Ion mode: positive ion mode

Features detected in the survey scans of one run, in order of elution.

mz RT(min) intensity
102.093 13.65 1.3e1
578.209 13.66 8.1e0
113.969 13.66 3.1e1
537.206 13.66 1.2e1
256.916 13.67 1.3e1
290.614 13.67 1.1e1
108.025 13.67 9.1e0
114.017 13.68 1.0e1
658.500 13.68 7.1e0
512.418 13.68 6.1e0
165.992 13.69 2.7e1
102.130 13.69 9.1e0
795.530 13.69 9.1e0
112.520 13.70 3.9e1
101.076 13.70 1.4e1
101.012 13.71 1.2e1
126.981 13.71 6.8e0
186.990 13.72 3.3e1
145.960 13.72 2.8e1
245.887 13.72 1.9e1
113.965 13.72 2.7e1
311.267 13.73 2.7e1
154.969 13.74 2.2e1
153.962 13.74 1.1e1
186.985 13.75 4.5e1
110.021 13.75 4.3e1
128.958 13.75 8.1e0
112.965 13.75 8.1e0
117.965 13.76 1.4e1
146.974 13.76 7.0e0
142.994 13.77 2.1e1
124.966 13.77 8.1e0
100.963 13.77 7.1e0
280.271 13.77 6.1e0
110.517 13.77 5.1e0
751.537 13.78 9.1e0
337.282 13.78 7.3e0
125.973 13.80 1.2e1
137.966 13.81 1.2e1
790.605 13.81 1.1e1
245.879 13.82 1.9e1
114.016 13.82 1.3e1
394.352 13.82 8.1e0
140.473 13.83 5.1e0
115.968 13.83 3.2e1
109.024 13.83 6.1e0
364.351 13.83 5.1e0
113.967 13.84 2.6e1
183.969 13.84 1.3e1
102.093 13.85 9.1e0
117.963 13.88 1.1e1
101.073 13.88 2.5e1
144.985 13.88 1.7e1
138.983 13.88 1.6e1
438.389 13.88 1.2e1
715.217 13.89 9.3e0
101.970 13.90 6.1e0
464.422 13.92 1.1e1
145.960 13.93 2.7e1
101.508 13.93 1.6e1
167.988 13.93 9.6e0
354.933 13.93 6.8e0
180.006 13.93 6.1e0
663.462 13.94 1.1e1
138.975 13.95 1.6e1
114.020 13.95 9.4e0
188.982 13.95 8.1e0
632.605 13.95 7.1e0
215.895 13.95 5.1e0
242.889 13.95 5.1e0
244.893 13.96 1.1e1
154.970 13.97 2.2e1
614.500 13.98 1.5e1
110.021 13.99 4.5e1
243.892 14.00 4.2e1
186.985 14.00 4.0e1
178.996 14.00 1.3e1
658.500 14.00 1.1e1
113.019 14.01 3.7e1
290.607 14.01 6.1e0
142.995 14.02 1.9e1
195.999 14.02 1.1e1
579.192 14.02 7.1e0
125.973 14.03 1.4e1
100.015 14.04 2.5e1
144.990 14.04 2.1e1
165.993 14.05 2.4e1
167.991 14.05 6.1e0
466.269 14.06 2.7e1
284.913 14.06 2.3e1
256.918 14.06 1.7e1
746.575 14.06 1.6e1
483.289 14.06 1.1e1
241.888 14.07 3.1e1
101.073 14.07 2.5e1
137.968 14.07 1.9e1
702.543 14.07 1.4e1
156.994 14.07 1.0e1
352.324 14.07 9.1e0
245.890 14.08 2.5e1
